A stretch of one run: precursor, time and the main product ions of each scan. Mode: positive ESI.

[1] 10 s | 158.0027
large (over 30%)	97.008, 106.992, 125.002
medium (5 to 30%)	78.997
small (up to 5%)	55.935, 84.960, 114.971, 128.951, 135.945, 146.961, 153.956, 158.003

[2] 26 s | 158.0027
large (over 30%)	97.007, 106.992, 125.002
medium (5 to 30%)	78.997
small (up to 5%)	55.935, 84.960, 128.951, 135.945, 146.961, 158.003

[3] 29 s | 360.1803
large (over 30%)	163.075, 232.928, 314.882, 318.905, 332.893, 336.914
medium (5 to 30%)	82.935, 84.960, 105.034, 204.933, 250.938, 269.107, 296.872, 311.887, 319.877, 337.206, 338.859, 341.871

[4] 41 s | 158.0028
large (over 30%)	97.008, 106.992, 125.002
medium (5 to 30%)	78.997
small (up to 5%)	55.935, 84.960, 128.951, 135.945, 146.961, 158.003

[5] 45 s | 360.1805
large (over 30%)	314.881, 318.904, 332.892, 336.914
medium (5 to 30%)	50.064, 68.939, 84.960, 94.931, 105.033, 163.075, 204.931, 232.928, 250.939, 263.916, 286.933, 296.870, 329.381, 337.203, 341.871, 350.873

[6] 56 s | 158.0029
large (over 30%)	97.008, 106.992, 125.003
medium (5 to 30%)	78.997
small (up to 5%)	55.935, 84.960, 128.951, 158.003

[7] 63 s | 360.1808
large (over 30%)	163.075, 314.881, 318.906, 332.892, 336.914
medium (5 to 30%)	105.034, 137.959, 159.001, 232.928, 250.938, 320.891, 321.052, 333.879, 337.206, 350.875
small (up to 5%)	62.973

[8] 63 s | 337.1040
large (over 30%)	290.896, 308.907, 337.104
medium (5 to 30%)	286.931, 291.896, 295.917, 296.916, 314.881, 314.927, 318.905
small (up to 5%)	84.960, 258.936, 268.922, 294.918, 300.886, 309.905, 313.927, 319.897, 322.384, 327.885, 332.883, 334.882

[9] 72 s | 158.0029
large (over 30%)	97.008, 106.992, 125.002
medium (5 to 30%)	78.997
small (up to 5%)	55.935, 84.960, 128.951, 146.961, 148.018, 158.003

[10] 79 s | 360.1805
large (over 30%)	314.881, 318.905, 332.892, 336.915
medium (5 to 30%)	61.051, 84.959, 103.062, 105.033, 120.117, 163.075, 178.933, 232.928, 250.939, 296.869, 309.321, 319.195, 323.311, 350.874
small (up to 5%)	58.988, 68.079

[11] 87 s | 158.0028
large (over 30%)	97.008, 106.992, 125.002
medium (5 to 30%)	78.997
small (up to 5%)	55.935, 84.960, 128.951, 146.961, 148.018, 158.003

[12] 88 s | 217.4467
large (over 30%)	84.960, 191.941, 194.943, 200.128, 200.947
medium (5 to 30%)	56.965, 102.970, 105.033, 131.001, 149.012, 155.070, 176.935, 177.007, 182.936, 192.940, 193.948, 199.997, 201.946, 203.934, 205.939, 212.939, 214.944

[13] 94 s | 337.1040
large (over 30%)	290.896, 308.907, 337.104
medium (5 to 30%)	291.896, 294.918, 295.917, 296.915, 314.926, 318.907
small (up to 5%)	84.960, 268.920, 272.886, 286.932, 309.907, 310.890, 311.886, 313.929, 314.880, 319.893, 326.921, 332.880, 334.883

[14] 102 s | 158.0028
large (over 30%)	97.008, 106.992, 125.002
medium (5 to 30%)	78.997
small (up to 5%)	55.935, 84.960, 128.951, 158.003

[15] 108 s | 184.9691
large (over 30%)	84.960, 174.985, 184.969
medium (5 to 30%)	102.970, 120.981, 125.986, 126.055, 143.997, 162.007
small (up to 5%)	56.965, 84.044, 97.991, 113.964, 114.965, 116.002, 116.972, 117.980, 131.974, 134.013, 153.055, 156.974, 180.018

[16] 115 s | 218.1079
large (over 30%)	84.960, 194.943, 200.128, 218.108
medium (5 to 30%)	56.965, 84.081, 102.970, 105.034, 149.012, 154.943, 161.958, 172.952, 177.007, 180.931, 182.936, 191.941, 199.997, 200.926, 200.946, 201.103, 208.926, 208.955

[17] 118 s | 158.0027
large (over 30%)	97.008, 106.992, 125.002
medium (5 to 30%)	78.997
small (up to 5%)	148.018, 158.003

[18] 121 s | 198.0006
large (over 30%)	174.985, 198.001
medium (5 to 30%)	106.992, 125.002, 156.974, 158.003, 176.013
small (up to 5%)	84.960, 97.008, 175.956, 175.984, 179.990

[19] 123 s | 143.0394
large (over 30%)	79.018, 84.960, 88.023, 120.024
medium (5 to 30%)	56.965, 70.013, 97.008, 102.970
small (up to 5%)	61.008, 78.997, 97.028, 102.013, 113.964, 120.981, 138.034

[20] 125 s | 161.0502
large (over 30%)	84.960, 138.034
medium (5 to 30%)	97.008, 102.970, 113.964, 125.002, 161.050
small (up to 5%)	56.965, 72.081, 86.097, 97.991, 100.076, 106.992, 114.128, 116.002, 120.023, 120.981, 127.007, 131.974, 134.013, 139.052, 143.997

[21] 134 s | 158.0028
large (over 30%)	97.008, 106.992, 125.003
medium (5 to 30%)	78.997
small (up to 5%)	86.096, 90.977, 102.091, 112.112, 115.964, 130.008, 148.018, 158.003

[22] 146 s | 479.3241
large (over 30%)	124.937, 479.324
medium (5 to 30%)	98.984, 311.135
small (up to 5%)	100.988, 131.900, 192.783, 308.295, 374.004

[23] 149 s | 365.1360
large (over 30%)	300.884, 365.136
medium (5 to 30%)	90.977, 171.138, 199.168, 301.883
small (up to 5%)	57.070, 66.069, 118.104, 212.786

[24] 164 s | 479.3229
large (over 30%)	479.323
medium (5 to 30%)	98.984, 124.938, 311.135
small (up to 5%)	85.118, 147.917, 402.747, 414.499, 474.297

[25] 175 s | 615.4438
large (over 30%)	227.200, 615.444
medium (5 to 30%)	228.203, 604.827
small (up to 5%)	103.105, 103.983, 140.153, 258.709, 379.193

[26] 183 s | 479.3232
large (over 30%)	124.937, 479.323
medium (5 to 30%)	98.984, 311.135

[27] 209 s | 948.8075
large (over 30%)	311.294
medium (5 to 30%)	59.050, 312.297, 737.082
small (up to 5%)	55.055, 83.086, 85.054, 97.101, 314.856, 511.621

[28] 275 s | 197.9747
large (over 30%)	62.982, 129.988
medium (5 to 30%)	90.977, 136.074
small (up to 5%)	97.119

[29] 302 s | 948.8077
large (over 30%)	311.294, 339.326
medium (5 to 30%)	59.050
small (up to 5%)	57.070, 115.075, 255.851, 255.925, 312.300, 323.703, 340.329, 367.207, 372.266, 494.123, 515.083

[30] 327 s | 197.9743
large (over 30%)	62.982, 129.988
medium (5 to 30%)	90.976, 179.987

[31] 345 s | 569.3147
large (over 30%)	569.314
medium (5 to 30%)	60.045, 107.967, 129.988, 300.291
small (up to 5%)	72.034, 80.948, 94.868, 246.830, 262.061, 400.295, 550.349

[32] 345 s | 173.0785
large (over 30%)	86.097, 173.079
medium (5 to 30%)	130.061, 132.102
small (up to 5%)	51.953

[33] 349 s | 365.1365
large (over 30%)	90.977, 365.137
medium (5 to 30%)	92.981, 129.987, 131.929, 138.055, 158.964, 160.968, 168.065, 204.086, 238.206

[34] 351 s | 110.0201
large (over 30%)	87.004
medium (5 to 30%)	77.999, 88.004, 96.009
small (up to 5%)	70.065, 72.937, 86.006, 90.948, 97.009

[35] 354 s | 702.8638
large (over 30%)	90.977, 158.964, 226.952
medium (5 to 30%)	362.926
small (up to 5%)	184.073, 294.937, 430.912

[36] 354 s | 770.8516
large (over 30%)	90.977, 158.964, 226.952
medium (5 to 30%)	362.927, 430.912
small (up to 5%)	148.004, 294.938

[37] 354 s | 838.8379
large (over 30%)	90.977, 158.964, 226.952
medium (5 to 30%)	362.927, 430.915
small (up to 5%)	59.050, 89.060, 227.955, 294.939, 428.476, 512.869

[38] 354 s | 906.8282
large (over 30%)	90.977, 158.964, 226.952
medium (5 to 30%)	362.926, 430.914
small (up to 5%)	294.938

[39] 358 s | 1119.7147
large (over 30%)	329.193
medium (5 to 30%)	90.977, 91.930, 158.964, 226.952, 295.847, 315.177
small (up to 5%)	72.940, 256.109

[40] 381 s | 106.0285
large (over 30%)	64.955, 83.013
medium (5 to 30%)	56.965, 64.928, 74.008, 75.010, 84.015, 84.960, 92.018, 93.020, 102.970
small (up to 5%)	60.958, 70.065, 82.965, 88.076, 88.953, 95.049, 97.008, 101.023

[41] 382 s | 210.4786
large (over 30%)	84.960, 175.955, 184.961
medium (5 to 30%)	56.965, 86.956, 86.964, 102.970, 120.981, 143.997, 161.958, 165.007, 166.950, 170.963, 176.980, 186.965
small (up to 5%)	100.991, 125.986, 152.952, 176.955, 183.017, 201.007, 204.975

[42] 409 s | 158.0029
large (over 30%)	97.008, 106.992, 125.003
medium (5 to 30%)	55.935, 78.997, 111.968, 128.951, 146.961
small (up to 5%)	72.937, 84.960, 86.097, 88.968, 90.948, 107.950, 112.112, 114.972, 115.964, 125.961, 129.979, 135.945, 153.956, 158.003

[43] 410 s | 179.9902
large (over 30%)	174.985
medium (5 to 30%)	84.960, 111.968, 129.979, 156.975
small (up to 5%)	56.965, 70.942, 84.081, 88.953, 102.970, 108.044, 112.076, 134.060, 139.963, 152.071, 155.975, 157.974, 161.958, 162.091, 170.963, 175.984

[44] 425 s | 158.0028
large (over 30%)	97.008, 106.992, 125.002
medium (5 to 30%)	78.997
small (up to 5%)	55.935, 84.960, 111.968, 114.971, 128.951, 135.945, 146.961, 158.003

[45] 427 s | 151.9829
large (over 30%)	84.960, 100.024, 128.019, 129.020
medium (5 to 30%)	56.965, 86.993, 89.060, 92.950, 101.025, 102.948, 102.970, 105.003, 110.008, 111.968, 113.964, 118.035, 128.986, 130.017, 131.974, 141.960, 146.030, 146.997

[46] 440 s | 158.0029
large (over 30%)	97.008, 106.992, 125.002
medium (5 to 30%)	78.997
small (up to 5%)	55.935, 84.960, 111.968, 128.951, 135.945, 146.961, 158.003

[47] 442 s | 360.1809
large (over 30%)	232.928, 314.882, 318.905, 332.891, 336.914
medium (5 to 30%)	55.972, 70.972, 84.960, 105.034, 119.959, 163.076, 186.959, 192.138, 199.156, 238.920, 250.940, 296.871, 308.684, 320.890, 334.880, 341.874

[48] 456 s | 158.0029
large (over 30%)	97.008, 106.992, 125.002
medium (5 to 30%)	78.997
small (up to 5%)	55.935, 84.960, 128.951, 146.961, 158.003

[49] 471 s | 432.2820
large (over 30%)	89.060, 133.086, 414.865
medium (5 to 30%)	161.061, 172.866, 177.112, 191.972, 306.763, 325.885, 360.858, 391.825, 404.852, 415.254
small (up to 5%)	75.937, 156.907

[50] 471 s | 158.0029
large (over 30%)	97.008, 106.992, 125.003
medium (5 to 30%)	78.997
small (up to 5%)	55.935, 84.960, 128.951, 135.945, 146.961, 158.003

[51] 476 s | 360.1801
large (over 30%)	163.075, 314.882, 318.905, 332.894, 336.914
medium (5 to 30%)	85.004, 136.077, 153.091, 232.928, 263.918, 280.950, 296.870, 310.179, 313.343, 324.877, 333.875, 337.204, 341.869, 350.874
small (up to 5%)	56.960, 118.989

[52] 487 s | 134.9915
large (over 30%)	84.960
medium (5 to 30%)	56.965, 97.008, 102.970, 120.981
small (up to 5%)	57.034, 72.938, 78.997, 85.963, 92.950, 102.015, 106.086, 106.992, 110.960, 111.020, 113.964, 116.071, 125.003, 125.986, 128.019

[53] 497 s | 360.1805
large (over 30%)	314.882, 318.906, 332.895, 336.914
medium (5 to 30%)	84.960, 105.034, 163.075, 165.911, 232.928, 250.939, 257.784, 262.918, 264.859, 296.872, 298.966, 320.887, 323.873, 329.897, 334.877, 337.203, 341.872, 350.872

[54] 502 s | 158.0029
large (over 30%)	97.008, 106.992, 125.003
medium (5 to 30%)	78.997
small (up to 5%)	55.935, 84.960, 128.951, 146.961, 158.003

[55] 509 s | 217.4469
large (over 30%)	84.960, 191.941, 194.944, 200.128, 200.947
medium (5 to 30%)	56.965, 102.970, 105.033, 149.012, 155.071, 161.958, 170.963, 176.934, 177.007, 182.936, 192.942, 193.947, 199.997, 203.933, 205.940, 212.938, 212.955

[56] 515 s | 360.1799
large (over 30%)	314.882, 318.905, 332.893, 336.914
medium (5 to 30%)	84.960, 163.076, 232.928, 250.939, 254.912, 272.923, 273.173, 296.872, 329.898, 333.877, 337.203, 350.869

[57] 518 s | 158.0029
large (over 30%)	97.008, 106.992, 125.003
medium (5 to 30%)	78.997
small (up to 5%)	55.935, 84.960, 128.951, 146.961, 158.003

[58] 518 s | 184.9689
large (over 30%)	84.960, 184.969
medium (5 to 30%)	102.970, 117.980, 120.981, 125.986, 126.055, 143.997, 162.007, 174.985
small (up to 5%)	56.965, 84.044, 113.964, 114.965, 115.964, 116.002, 116.972, 131.974, 134.012, 153.055, 156.974, 180.017

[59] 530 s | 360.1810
large (over 30%)	314.882, 318.906, 332.893, 336.915
medium (5 to 30%)	84.960, 122.975, 163.075, 166.169, 232.928, 250.938, 277.267, 282.344, 296.870, 319.195, 325.873, 328.884, 329.892, 333.879, 350.871

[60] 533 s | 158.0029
large (over 30%)	97.008, 106.992, 125.002
medium (5 to 30%)	78.997
small (up to 5%)	55.935, 84.960, 128.951, 135.945, 146.961, 158.003

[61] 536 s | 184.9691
large (over 30%)	84.960, 184.969
medium (5 to 30%)	102.970, 117.980, 120.981, 125.986, 126.055, 143.997, 162.007, 174.985
small (up to 5%)	56.965, 84.044, 97.991, 113.964, 114.966, 116.002, 116.972, 131.974, 132.976, 134.012, 153.055, 156.975

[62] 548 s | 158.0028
large (over 30%)	97.008, 106.992, 125.002
medium (5 to 30%)	78.997
small (up to 5%)	55.935, 84.960, 128.950, 158.003

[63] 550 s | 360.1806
large (over 30%)	314.882, 318.905, 336.915
medium (5 to 30%)	94.946, 105.033, 141.840, 163.075, 232.928, 263.915, 286.932, 296.871, 311.888, 320.890, 328.880, 332.893, 341.869

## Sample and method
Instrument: Q Exactive
Study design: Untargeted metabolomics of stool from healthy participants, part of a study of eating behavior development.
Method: C18 RP-UHPLC, Q Exactive, positive mode
Run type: blank
Project: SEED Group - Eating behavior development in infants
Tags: Metabolomics
Repository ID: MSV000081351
